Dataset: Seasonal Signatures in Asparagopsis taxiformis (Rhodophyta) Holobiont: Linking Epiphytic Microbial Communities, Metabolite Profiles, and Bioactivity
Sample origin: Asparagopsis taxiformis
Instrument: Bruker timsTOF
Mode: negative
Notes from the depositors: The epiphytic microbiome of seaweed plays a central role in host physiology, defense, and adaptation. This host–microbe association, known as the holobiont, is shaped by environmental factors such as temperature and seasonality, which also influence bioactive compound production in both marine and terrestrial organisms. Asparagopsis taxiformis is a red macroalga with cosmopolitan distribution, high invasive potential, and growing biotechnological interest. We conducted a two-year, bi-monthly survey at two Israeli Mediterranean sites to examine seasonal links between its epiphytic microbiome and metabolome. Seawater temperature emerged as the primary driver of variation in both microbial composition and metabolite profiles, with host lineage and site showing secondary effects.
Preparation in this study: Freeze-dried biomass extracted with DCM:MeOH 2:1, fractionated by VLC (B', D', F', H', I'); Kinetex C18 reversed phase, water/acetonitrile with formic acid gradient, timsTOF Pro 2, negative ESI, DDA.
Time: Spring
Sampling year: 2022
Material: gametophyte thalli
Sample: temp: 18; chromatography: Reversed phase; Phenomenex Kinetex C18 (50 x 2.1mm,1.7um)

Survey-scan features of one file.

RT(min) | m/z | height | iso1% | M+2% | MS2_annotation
7.64 | 573.136 | 3.1e3 | - | - |
7.66 | 473.283 | 2.0e4 | 28 | - |
7.66 | 429.229 | 3.9e3 | - | - |
7.66 | 381.232 | 3.8e3 | - | - |
7.72 | 246.898 | 3.0e3 | - | - |
7.74 | 425.257 | 2.8e3 | - | - |
7.76 | 299.202 | 1.6e4 | 26 | - |
7.76 | 321.211 | 3.9e3 | - | - |
7.76 | 289.181 | 3.6e3 | - | - |
7.79 | 289.010 | 3.2e3 | - | - |
7.81 | 357.254 | 3.6e3 | - | - |
7.81 | 263.165 | 3.3e3 | - | - |
7.87 | 233.155 | 4.4e4 | 16 | - |
7.87 | 322.994 | 1.1e4 | - | - |
7.87 | 239.202 | 7.7e3 | - | - |
7.89 | 247.171 | 3.8e3 | - | - |
7.91 | 255.233 | 5.3e4 | 18 | - |
7.95 | 352.863 | 2.7e3 | - | - |
7.98 | 227.202 | 1.6e5 | 16 | 1 |
8.02 | 353.779 | 3.9e3 | - | - |
8.02 | 351.780 | 3.7e3 | - | - |
8.08 | 277.218 | 4.0e3 | - | - |
8.10 | 250.145 | 5.5e4 | 15 | - |
8.10 | 346.145 | 1.6e4 | 25 | - |
8.12 | 491.323 | 2.6e4 | 24 | - |
8.12 | 551.344 | 1.7e4 | 29 | - |
8.12 | 513.305 | 7.0e3 | - | - |
8.12 | 527.299 | 6.8e3 | 27 | - |
8.15 | 343.171 | 4.2e3 | - | - |
8.18 | 298.145 | 5.4e3 | - | - |
8.28 | 205.160 | 2.1e5 | 16 | - |
8.32 | 253.218 | 1.6e5 | 18 | - |
8.32 | 281.249 | 1.5e4 | 21 | - |
8.37 | 291.197 | 2.8e4 | 16 | - |
8.39 | 427.212 | 1.2e4 | 25 | - |
8.39 | 487.234 | 1.1e4 | 32 | - |
8.39 | 523.211 | 7.7e3 | - | - |
8.39 | 525.210 | 3.4e3 | - | - |
8.41 | 469.238 | 2.8e3 | - | - |
8.44 | 379.276 | 2.2e4 | 30 | - |
8.46 | 431.689 | 8.6e3 | - | - |
8.46 | 429.691 | 6.2e3 | - | - |
8.46 | 433.687 | 5.4e3 | - | - |
8.48 | 241.217 | 1.4e5 | 15 | 2 |
8.53 | 353.306 | 3.4e4 | 27 | - |
8.53 | 301.217 | 6.6e3 | - | - |
8.53 | 405.186 | 4.1e3 | - | - |
8.55 | 331.057 | 1.2e5 | 15 | - |
8.55 | 279.233 | 7.6e4 | 20 | - |
8.55 | 525.343 | 5.1e3 | 38 | - |
8.57 | 448.891 | 1.3e4 | - | - |
8.57 | 433.332 | 6.1e3 | - | - |
8.60 | 233.155 | 6.5e3 | - | - |
8.60 | 343.268 | 3.2e3 | - | - |
8.62 | 443.052 | 8.1e3 | 25 | - |
8.62 | 429.247 | 5.5e3 | - | - |
8.69 | 439.306 | 1.7e4 | 24 | - |
8.69 | 219.139 | 1.4e4 | 17 | - |
8.69 | 207.066 | 8.1e3 | - | - |
8.69 | 283.083 | 3.6e3 | - | - |
8.69 | 269.067 | 3.1e3 | - | - |
8.73 | 484.305 | 4.9e3 | - | - |
8.76 | 267.233 | 3.5e4 | 19 | - |
8.76 | 352.322 | 2.2e4 | - | - |
8.76 | 351.291 | 1.9e4 | 22 | - |
8.76 | 306.200 | 1.5e4 | - | - |
8.76 | 412.343 | 1.4e4 | - | - |
8.76 | 307.196 | 6.2e3 | - | - |
8.78 | 481.333 | 3.3e3 | - | - |
8.78 | 522.382 | 3.0e3 | - | - |
8.81 | 465.224 | 4.4e3 | - | - |
8.81 | 341.270 | 3.9e3 | - | - |
8.84 | 350.307 | 5.2e3 | - | - |
8.84 | 534.303 | 4.8e3 | - | - |
8.84 | 428.339 | 4.7e3 | - | - |
8.86 | 467.231 | 5.8e3 | - | - |
8.86 | 116.973 | 3.0e3 | - | - |
8.88 | 421.218 | 8.9e3 | - | - |
8.91 | 427.057 | 7.0e3 | - | - |
8.91 | 672.293 | 4.0e3 | 32 | - |
8.94 | 255.233 | 1.6e6 | 17 | 2 |
8.94 | 585.528 | 2.1e4 | 43 | - |
8.94 | 295.226 | 4.5e3 | - | - |
8.94 | 323.221 | 4.5e3 | - | - |
8.94 | 337.236 | 4.0e3 | - | - |
8.94 | 561.439 | 3.1e3 | - | - |
8.97 | 345.073 | 5.6e3 | - | - |
8.97 | 313.192 | 3.5e3 | - | - |
8.97 | 663.505 | 2.7e3 | - | - |
9.03 | 284.260 | 9.3e3 | 23 | - |
9.05 | 690.284 | 2.6e4 | 29 | 6 |
9.08 | 447.237 | 4.9e3 | - | - |
9.11 | 303.233 | 1.0e4 | 20 | - |
9.14 | 281.249 | 5.6e5 | 21 | - |
9.14 | 655.422 | 1.2e5 | 40 | 10 | C39H59O8-
9.14 | 691.399 | 5.5e4 | 42 | 38 |
9.14 | 611.544 | 7.3e3 | 55 | - |
9.18 | 456.953 | 7.0e4 | 15 | - |
9.18 | 295.265 | 1.2e4 | 24 | - |
9.18 | 496.282 | 5.6e3 | 26 | - |
9.21 | 516.288 | 1.2e4 | - | - |
9.21 | 640.303 | 8.2e3 | - | - |
9.21 | 468.229 | 3.3e3 | - | - |
9.27 | 700.324 | 7.7e4 | 32 | 6 |
9.27 | 695.312 | 2.0e4 | - | - |
9.27 | 476.276 | 6.0e3 | - | - |
9.30 | 269.249 | 1.8e5 | 19 | 2 |
9.30 | 680.318 | 8.9e3 | 32 | - |
9.30 | 548.468 | 5.1e3 | 42 | - |
9.30 | 584.445 | 4.2e3 | - | - |
9.30 | 599.544 | 3.9e3 | - | - |
9.33 | 446.242 | 1.0e4 | - | - |
9.33 | 455.272 | 4.0e3 | 47 | - |
9.33 | 410.266 | 3.7e3 | - | - |
9.39 | 126.905 | 2.6e5 | - | - |
9.39 | 407.266 | 1.3e5 | - | - |
9.39 | 172.911 | 4.3e3 | - | - |
9.39 | 299.027 | 3.5e3 | - | - |
9.42 | 443.242 | 7.8e4 | 32 | 46 |
9.42 | 467.287 | 3.8e4 | 33 | 13 |
9.42 | 409.265 | 1.5e4 | - | - |
9.42 | 140.938 | 4.1e3 | - | - |
9.46 | 138.940 | 3.7e3 | - | - |
9.49 | 408.268 | 3.9e4 | - | - |
9.49 | 453.271 | 2.8e4 | 32 | - |
9.49 | 479.374 | 1.7e4 | - | - |
9.49 | 239.060 | 5.3e3 | - | - |
9.49 | 686.513 | 2.6e3 | - | - |
9.52 | 658.277 | 1.9e4 | 30 | - |
9.52 | 672.293 | 1.3e4 | 29 | - |
9.52 | 395.390 | 6.5e3 | - | - |
9.55 | 242.177 | 1.7e4 | - | - |
9.55 | 236.916 | 9.0e3 | - | - |
9.55 | 297.280 | 5.2e3 | - | - |
9.58 | 470.969 | 2.8e3 | - | - |
9.58 | 328.285 | 2.8e3 | - | - |
9.61 | 219.139 | 7.4e4 | 15 | - |
9.61 | 281.140 | 1.6e4 | - | - |
9.61 | 295.156 | 1.5e4 | 18 | - |
9.64 | 765.483 | 7.1e4 | 45 | 16 |
9.64 | 157.124 | 1.1e4 | - | - |
9.64 | 653.428 | 3.0e3 | - | - |
9.68 | 567.390 | 1.4e4 | 39 | - |
9.68 | 769.485 | 2.8e3 | - | - |
9.71 | 295.265 | 1.1e5 | 20 | - |
9.71 | 339.327 | 1.6e4 | 25 | - |
9.71 | 396.218 | 1.5e4 | - | - |
9.74 | 223.029 | 9.6e3 | - | - |
9.77 | 369.301 | 4.2e3 | - | - |
9.83 | 658.277 | 3.5e4 | 30 | - |
9.83 | 488.257 | 3.7e3 | - | - |
9.83 | 612.272 | 3.6e3 | - | - |
9.83 | 448.243 | 2.7e3 | - | - |
9.86 | 365.343 | 3.0e4 | 25 | - |
9.86 | 672.293 | 2.2e4 | 31 | - |
9.86 | 667.422 | 1.0e4 | - | - |
9.86 | 473.281 | 3.9e3 | - | - |
9.92 | 283.264 | 6.1e5 | 19 | 2 |
9.92 | 700.324 | 1.5e5 | 31 | 5 |
9.92 | 516.288 | 2.2e4 | 30 | - |
9.92 | 640.303 | 1.7e4 | 29 | - |
9.92 | 613.560 | 1.6e4 | 45 | - |
9.92 | 476.276 | 1.0e4 | 24 | - |
9.92 | 496.282 | 8.8e3 | 30 | - |
9.92 | 556.301 | 6.5e3 | 41 | - |
9.92 | 666.302 | 3.9e3 | 41 | - |
9.92 | 832.323 | 3.4e3 | - | - |
9.92 | 345.015 | 3.1e3 | - | - |
9.92 | 536.295 | 3.0e3 | - | - |
9.92 | 305.003 | 2.9e3 | - | - |
9.92 | 757.656 | 2.8e3 | - | - |
9.96 | 686.308 | 2.6e5 | 31 | 6 |
9.96 | 676.277 | 1.5e4 | 33 | 33 |
9.96 | 441.263 | 7.5e3 | - | - |
9.96 | 391.021 | 6.6e3 | - | - |
9.96 | 405.037 | 6.5e3 | - | - |
9.96 | 680.318 | 6.5e3 | 37 | - |
9.96 | 332.297 | 5.9e3 | 22 | - |
10.02 | 793.514 | 1.4e4 | - | - |
10.02 | 309.280 | 9.5e3 | - | - |
10.02 | 481.302 | 2.8e3 | - | - |
10.05 | 949.610 | 4.3e3 | 46 | - |
10.08 | 445.369 | 3.3e4 | 30 | - |
10.08 | 925.566 | 3.6e3 | 63 | - |
10.11 | 527.287 | 3.6e3 | - | - |
10.11 | 555.267 | 2.8e3 | - | - |
10.15 | 405.286 | 9.3e3 | 36 | - |
10.15 | 313.079 | 5.1e3 | - | - |
10.15 | 529.285 | 4.5e3 | - | - |
10.15 | 537.316 | 3.6e3 | - | - |
10.15 | 553.330 | 3.3e3 | - | - |
10.18 | 720.294 | 5.9e3 | - | - |
10.18 | 328.286 | 4.4e3 | - | - |
10.18 | 442.265 | 2.7e3 | - | - |
10.24 | 598.461 | 3.1e3 | - | - |
10.24 | 562.484 | 2.8e3 | - | - |
10.27 | 451.293 | 1.2e4 | 31 | - |
10.27 | 465.307 | 3.9e3 | - | - |
10.27 | 311.296 | 2.8e3 | - | - |
10.30 | 112.986 | 2.2e4 | - | - |
10.30 | 607.458 | 1.3e4 | 37 | 11 |
10.30 | 239.060 | 6.3e3 | 23 | - |
10.30 | 182.989 | 4.7e3 | - | - |
10.30 | 523.392 | 3.1e3 | - | - |
10.33 | 621.474 | 9.8e3 | 44 | 12 |
10.33 | 407.353 | 6.9e3 | - | - |
10.37 | 375.294 | 9.4e4 | 28 | 7 |
10.37 | 872.544 | 2.9e3 | - | - |
10.40 | 549.154 | 6.5e3 | - | - |
10.40 | 513.177 | 4.6e3 | - | - |
10.40 | 126.922 | 4.5e3 | - | - |
10.40 | 551.152 | 4.3e3 | - | - |
10.40 | 124.924 | 4.1e3 | - | - |
10.40 | 559.183 | 3.9e3 | - | - |
10.40 | 547.155 | 2.8e3 | - | - |
10.43 | 297.280 | 9.7e3 | - | - |
10.43 | 365.265 | 5.8e3 | 28 | - |
10.43 | 886.560 | 3.5e3 | - | - |
10.49 | 791.544 | 2.1e4 | 45 | 38 |
10.49 | 655.422 | 8.4e3 | 50 | - |
10.49 | 569.329 | 5.3e3 | 47 | 59 |
10.49 | 297.048 | 4.6e3 | - | - |
10.52 | 329.288 | 1.3e5 | 25 | 7 |
10.52 | 815.588 | 4.5e4 | 48 | 15 |
10.52 | 653.459 | 2.1e4 | 49 | 56 |
10.52 | 668.318 | 1.2e4 | 32 | - |
10.52 | 682.334 | 9.7e3 | 31 | - |
10.52 | 759.525 | 9.5e3 | 49 | - |
10.52 | 821.646 | 5.6e3 | - | - |
10.52 | 745.510 | 5.5e3 | 45 | - |
10.52 | 755.567 | 4.9e3 | 48 | - |
10.52 | 735.482 | 4.8e3 | 39 | 90 |
10.52 | 578.269 | 4.1e3 | 36 | - |
10.52 | 834.646 | 3.8e3 | - | - |
10.52 | 823.645 | 3.6e3 | 50 | - |
10.52 | 975.625 | 2.7e3 | 54 | - |
10.55 | 704.299 | 4.9e5 | 32 | 5 |
10.55 | 389.309 | 2.6e5 | 28 | 6 |
10.55 | 312.291 | 2.3e5 | 22 | 3 |
10.55 | 509.362 | 1.9e5 | 36 | 42 |
10.55 | 694.270 | 9.1e4 | 32 | 34 |
10.55 | 423.027 | 4.8e4 | 12 | - |
10.55 | 587.339 | 2.8e4 | 40 | 49 |
10.55 | 801.573 | 2.5e4 | 50 | 17 |
10.55 | 658.288 | 7.3e3 | 30 | - |
10.55 | 585.360 | 3.5e3 | 41 | - |
10.55 | 515.282 | 3.4e3 | - | - |
10.55 | 638.287 | 3.3e3 | - | - |
10.58 | 718.314 | 9.8e5 | 30 | 5 |
10.58 | 409.012 | 1.2e4 | 11 | - |
10.58 | 598.275 | 1.1e4 | 35 | - |
10.58 | 419.151 | 4.8e3 | - | - |
10.58 | 537.395 | 3.7e3 | - | - |
10.58 | 719.550 | 3.5e3 | 54 | - |
10.58 | 721.499 | 3.3e3 | 55 | 93 |
10.62 | 595.376 | 7.0e3 | - | - |
10.62 | 485.271 | 4.1e3 | - | - |
10.62 | 719.602 | 3.4e3 | - | - |
10.62 | 706.586 | 3.4e3 | - | - |
10.62 | 671.489 | 2.9e3 | 46 | - |
10.62 | 734.309 | 2.8e3 | - | - |
10.65 | 552.365 | 8.8e3 | 52 | 20 |
10.65 | 741.644 | 3.8e3 | 56 | - |
10.65 | 282.280 | 3.4e3 | - | - |
10.65 | 344.280 | 2.8e3 | - | - |
10.68 | 326.270 | 1.1e4 | 27 | - |
10.68 | 611.330 | 9.1e3 | 47 | 29 |
10.68 | 562.484 | 3.3e3 | - | - |
10.71 | 701.594 | 6.1e5 | 53 | 20 |
10.71 | 689.581 | 1.1e5 | - | - |
10.71 | 521.392 | 4.4e4 | - | - |
10.71 | 534.354 | 2.4e4 | 46 | 15 |
10.71 | 729.626 | 8.0e3 | 66 | - |
10.71 | 403.325 | 3.7e3 | - | - |
10.71 | 409.311 | 3.6e3 | - | - |
10.74 | 785.669 | 3.0e4 | 68 | 30 |
10.74 | 1175.775 | 2.5e4 | 78 | 36 |
10.74 | 715.609 | 1.3e4 | - | - |
10.74 | 785.542 | 1.1e4 | 53 | 20 |
10.74 | 417.341 | 8.7e3 | 35 | - |
10.74 | 831.675 | 7.4e3 | - | - |
10.74 | 509.261 | 6.0e3 | - | - |
10.74 | 761.575 | 3.2e3 | 67 | - |
10.74 | 735.527 | 2.7e3 | - | - |
10.77 | 473.385 | 4.1e5 | 36 | 12 |
10.77 | 533.406 | 3.0e5 | 40 | 13 |
10.77 | 617.482 | 1.2e5 | - | - |
10.77 | 593.374 | 3.2e4 | 49 | - |
10.77 | 619.483 | 2.6e4 | 32 | - |
10.77 | 547.422 | 1.0e4 | 46 | - |
10.77 | 771.526 | 8.0e3 | 41 | 23 |
10.77 | 740.641 | 7.3e3 | - | - |
10.77 | 549.383 | 6.8e3 | - | - |
10.77 | 761.498 | 5.9e3 | - | - |
10.77 | 162.982 | 5.9e3 | - | - |
10.77 | 713.576 | 4.2e3 | 48 | - |
10.77 | 299.045 | 4.0e3 | - | - |
10.77 | 550.484 | 3.3e3 | - | - |
10.77 | 605.446 | 3.0e3 | 53 | - |
10.77 | 534.302 | 2.7e3 | - | - |
10.80 | 641.573 | 1.3e5 | 50 | 18 |
10.80 | 449.294 | 6.6e4 | 40 | - |
10.80 | 533.352 | 5.7e4 | - | - |
10.80 | 680.620 | 1.5e4 | 49 | 25 |
10.80 | 623.453 | 1.4e4 | 37 | 10 |
10.80 | 527.447 | 9.0e3 | 44 | - |
10.80 | 597.368 | 4.9e3 | 41 | - |
10.80 | 351.203 | 4.2e3 | - | - |
10.80 | 1211.752 | 3.7e3 | 92 | 66 |
10.80 | 1173.760 | 3.0e3 | 78 | - |
10.84 | 677.550 | 2.6e5 | 52 | 49 |
10.84 | 336.327 | 9.9e4 | 23 | - |
10.84 | 305.198 | 7.6e4 | 23 | 8 |
10.84 | 239.078 | 4.3e4 | 17 | 17 |
10.84 | 396.348 | 2.3e4 | 29 | - |
10.84 | 551.363 | 1.9e4 | - | - |
10.84 | 365.164 | 1.7e4 | 31 | - |
10.84 | 716.601 | 1.7e4 | 52 | 47 |
10.84 | 172.958 | 6.9e3 | - | - |
10.84 | 561.438 | 5.4e3 | - | - |
10.84 | 232.925 | 5.4e3 | - | - |
10.84 | 501.417 | 4.9e3 | 48 | - |
10.84 | 382.332 | 4.1e3 | - | - |
10.84 | 739.591 | 4.1e3 | - | - |
10.84 | 154.947 | 3.5e3 | - | - |
10.84 | 779.517 | 3.1e3 | 50 | - |
10.84 | 363.185 | 2.8e3 | - | - |
10.84 | 755.528 | 2.8e3 | - | - |
10.87 | 618.485 | 6.1e4 | - | - |
10.87 | 550.386 | 3.2e3 | - | - |
10.89 | 654.302 | 2.0e4 | 32 | - |
10.89 | 484.305 | 1.2e4 | - | - |
10.89 | 726.625 | 8.8e3 | 50 | - |
10.89 | 759.618 | 3.1e3 | - | - |
10.92 | 529.462 | 2.2e4 | 37 | 7 |
10.92 | 221.067 | 4.7e3 | - | - |
10.92 | 187.877 | 4.3e3 | - | - |
10.92 | 664.490 | 4.0e3 | - | - |
10.92 | 539.326 | 3.7e3 | - | - |
10.92 | 510.263 | 2.6e3 | - | - |
10.95 | 687.578 | 5.4e5 | 53 | - |
10.95 | 835.557 | 8.0e4 | 51 | 14 |
10.95 | 821.541 | 5.3e4 | 50 | 15 |
10.95 | 811.512 | 3.6e4 | 46 | 44 |
10.95 | 522.393 | 1.1e4 | - | - |
10.95 | 775.536 | 6.4e3 | 52 | - |
10.95 | 893.472 | 6.4e3 | 55 | - |
10.95 | 479.305 | 3.7e3 | 38 | - |
10.95 | 165.041 | 3.6e3 | - | - |
10.95 | 357.320 | 3.6e3 | - | - |
10.95 | 365.219 | 3.0e3 | - | - |
10.98 | 519.391 | 3.4e5 | 38 | - |
10.98 | 662.328 | 1.2e4 | 33 | - |
10.98 | 648.311 | 1.1e4 | 38 | - |
10.98 | 668.318 | 8.7e3 | - | - |
10.98 | 723.454 | 4.0e3 | 56 | - |
10.98 | 709.490 | 3.0e3 | - | - |
11.01 | 915.599 | 2.4e5 | 62 | 20 |
11.01 | 951.575 | 5.0e4 | 63 | 45 |
11.01 | 961.604 | 4.5e4 | 57 | 21 |
11.01 | 913.583 | 8.1e3 | - | - |
11.01 | 1033.533 | 6.7e3 | 76 | - |
11.01 | 655.422 | 6.6e3 | - | - |
11.01 | 678.452 | 5.4e3 | - | - |
11.01 | 975.620 | 5.3e3 | - | - |
11.01 | 845.636 | 2.9e3 | 71 | - |
11.04 | 311.296 | 1.7e4 | - | - |
11.04 | 380.714 | 8.2e3 | - | - |
11.07 | 114.934 | 3.9e4 | - | - |
11.07 | 579.358 | 2.9e4 | 46 | 19 |
11.07 | 161.100 | 1.0e4 | - | - |
11.07 | 391.358 | 7.2e3 | - | - |
11.07 | 100.926 | 5.6e3 | - | - |
11.07 | 115.921 | 5.3e3 | - | - |
11.07 | 141.017 | 4.3e3 | - | - |
11.07 | 288.779 | 3.4e3 | - | - |
11.07 | 367.162 | 2.9e3 | - | - |
11.07 | 253.094 | 2.7e3 | - | - |
11.07 | 798.555 | 2.7e3 | 62 | - |
11.10 | 116.929 | 8.1e5 | - | - |
11.10 | 117.929 | 9.6e4 | - | - |
11.10 | 690.581 | 3.2e4 | 26 | 7 |
11.10 | 100.934 | 3.0e4 | - | - |
11.10 | 337.312 | 2.1e4 | 25 | - |
11.10 | 130.944 | 1.7e4 | - | - |
11.10 | 663.488 | 7.3e3 | - | - |
11.10 | 759.509 | 5.6e3 | - | - |
11.10 | 832.677 | 5.4e3 | - | - |
11.10 | 822.649 | 3.9e3 | - | - |
11.10 | 679.450 | 3.4e3 | - | - |
11.10 | 525.310 | 2.9e3 | - | - |
11.13 | 841.605 | 7.5e3 | 62 | 25 |
11.13 | 158.939 | 6.3e3 | - | - |
11.13 | 827.589 | 5.9e3 | 51 | - |
11.16 | 623.454 | 2.6e4 | 38 | 10 |
11.16 | 434.309 | 1.2e4 | - | - |
11.16 | 353.343 | 7.4e3 | 27 | - |
11.16 | 817.561 | 5.4e3 | 50 | 39 |
11.16 | 101.934 | 4.2e3 | - | - |
11.16 | 127.001 | 2.9e3 | - | - |
